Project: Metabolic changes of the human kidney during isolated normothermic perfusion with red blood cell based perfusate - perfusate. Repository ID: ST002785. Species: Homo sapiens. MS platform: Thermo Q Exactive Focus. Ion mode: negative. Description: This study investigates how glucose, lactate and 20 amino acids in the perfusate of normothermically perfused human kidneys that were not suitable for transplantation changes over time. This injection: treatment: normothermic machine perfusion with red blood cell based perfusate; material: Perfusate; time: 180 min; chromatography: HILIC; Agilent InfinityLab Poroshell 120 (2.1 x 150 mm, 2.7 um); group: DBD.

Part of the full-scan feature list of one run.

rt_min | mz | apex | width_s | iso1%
0.31 | 161.913 | 1.2e7 | 2 | -
0.31 | 121.029 | 1.4e6 | 1 | 7
0.31 | 185.060 | 1.3e6 | 1 | 14
0.31 | 162.913 | 1.3e6 | 1 | 11
0.31 | 213.055 | 1.2e6 | 1 | 13
0.31 | 305.081 | 8.5e5 | 1 | 21
0.31 | 159.919 | 6.0e5 | 2 | -
0.31 | 151.040 | 5.0e5 | 2 | -
0.31 | 163.912 | 3.5e5 | 2 | -
0.31 | 356.744 | 3.4e5 | 1 | 14
0.32 | 116.928 | 2.6e8 | 2 | -
0.32 | 216.853 | 5.0e7 | 2 | -
0.32 | 248.973 | 4.5e7 | 2 | 2
0.32 | 117.928 | 3.0e7 | 2 | 7
0.32 | 316.778 | 2.3e7 | 2 | 31
0.32 | 134.894 | 1.5e7 | 11 | -
0.32 | 114.934 | 1.3e7 | 2 | -
0.32 | 217.853 | 1.1e7 | 2 | 5
0.32 | 416.704 | 9.0e6 | 2 | 44
0.32 | 234.820 | 8.0e6 | 3 | -
0.32 | 118.926 | 7.8e6 | 2 | 3
0.32 | 214.859 | 4.9e6 | 2 | -
0.32 | 136.891 | 4.2e6 | 11 | -
0.32 | 314.784 | 3.3e6 | 2 | 21
0.32 | 162.893 | 3.2e6 | 2 | -
0.32 | 399.701 | 3.1e6 | 2 | -
0.32 | 218.852 | 2.7e6 | 2 | 5
0.32 | 236.817 | 2.7e6 | 3 | -
0.32 | 107.923 | 2.7e6 | 2 | -
0.32 | 158.939 | 2.4e6 | 7 | -
0.32 | 115.921 | 2.3e6 | 2 | -
0.32 | 160.892 | 2.3e6 | 2 | -
0.32 | 516.629 | 2.2e6 | 2 | -
0.32 | 159.894 | 2.1e6 | 2 | -
0.32 | 156.894 | 1.8e6 | 2 | -
0.32 | 235.820 | 1.7e6 | 3 | -
0.32 | 414.709 | 1.7e6 | 2 | 36
0.32 | 135.894 | 1.6e6 | 11 | -
0.32 | 400.701 | 1.4e6 | 2 | 36
0.32 | 517.629 | 1.3e6 | 2 | 48
0.32 | 499.626 | 1.1e6 | 2 | -
0.32 | 164.895 | 1.1e6 | 2 | -
0.32 | 158.893 | 1.1e6 | 2 | -
0.32 | 204.904 | 1.1e6 | 2 | -
0.32 | 262.818 | 9.5e5 | 1 | -
0.32 | 232.825 | 8.9e5 | 3 | -
0.32 | 99.926 | 8.3e5 | 2 | -
0.32 | 132.900 | 8.1e5 | 12 | -
0.32 | 260.860 | 8.0e5 | 1 | 21
0.32 | 185.924 | 7.5e5 | 2 | -
0.32 | 199.850 | 7.4e5 | 2 | -
0.32 | 201.904 | 7.2e5 | 2 | -
0.32 | 260.817 | 7.1e5 | 1 | -
0.32 | 202.903 | 6.4e5 | 2 | -
0.32 | 500.626 | 6.2e5 | 2 | 47
0.32 | 259.819 | 6.2e5 | 1 | -
0.32 | 198.905 | 6.1e5 | 2 | -
0.32 | 108.423 | 5.9e5 | 2 | -
0.32 | 215.846 | 5.9e5 | 2 | -
0.32 | 215.859 | 5.8e5 | 2 | -
0.32 | 514.635 | 5.7e5 | 2 | 53
0.32 | 139.932 | 5.7e5 | 2 | -
0.32 | 397.706 | 5.6e5 | 2 | 41
0.32 | 149.108 | 5.5e5 | 61 | -
0.32 | 699.475 | 5.3e5 | 2 | -
0.32 | 404.014 | 5.2e5 | 5 | 25
0.32 | 165.935 | 5.1e5 | 1 | -
0.32 | 256.846 | 4.9e5 | 5 | -
0.32 | 256.820 | 4.8e5 | 2 | -
0.32 | 261.819 | 4.7e5 | 1 | -
0.32 | 362.743 | 4.7e5 | 1 | 22
0.32 | 200.903 | 4.5e5 | 2 | -
0.32 | 203.904 | 4.3e5 | 2 | -
0.32 | 229.050 | 4.2e5 | 1 | 14
0.32 | 700.475 | 4.0e5 | 2 | -
0.32 | 264.821 | 3.9e5 | 2 | -
0.32 | 462.668 | 3.8e5 | 1 | 38
0.32 | 359.743 | 3.8e5 | 1 | -
0.32 | 206.906 | 3.8e5 | 2 | -
0.32 | 360.742 | 3.7e5 | 1 | -
0.32 | 599.551 | 3.7e5 | 2 | -
0.32 | 616.553 | 3.7e5 | 2 | -
0.32 | 319.776 | 3.6e5 | 2 | -
0.32 | 137.892 | 3.6e5 | 9 | -
0.32 | 258.818 | 3.5e5 | 2 | -
0.32 | 299.775 | 3.5e5 | 2 | -
0.32 | 123.902 | 3.5e5 | 4 | -
0.32 | 460.668 | 3.3e5 | 1 | -
0.32 | 701.474 | 3.1e5 | 1 | 35
0.32 | 497.631 | 3.0e5 | 1 | 45
0.32 | 617.553 | 2.9e5 | 2 | 52
0.32 | 415.696 | 2.8e5 | 2 | -
0.32 | 334.745 | 2.8e5 | 3 | -
0.33 | 237.817 | 5.1e5 | 3 | -
0.33 | 73.029 | 1.3e6 | 95 | -
0.34 | 214.071 | 3.1e5 | 73 | -
0.35 | 212.075 | 7.2e6 | 74 | -
0.35 | 182.093 | 8.9e5 | 70 | 9
0.35 | 200.119 | 6.4e5 | 76 | -
0.35 | 159.939 | 5.5e5 | 11 | -
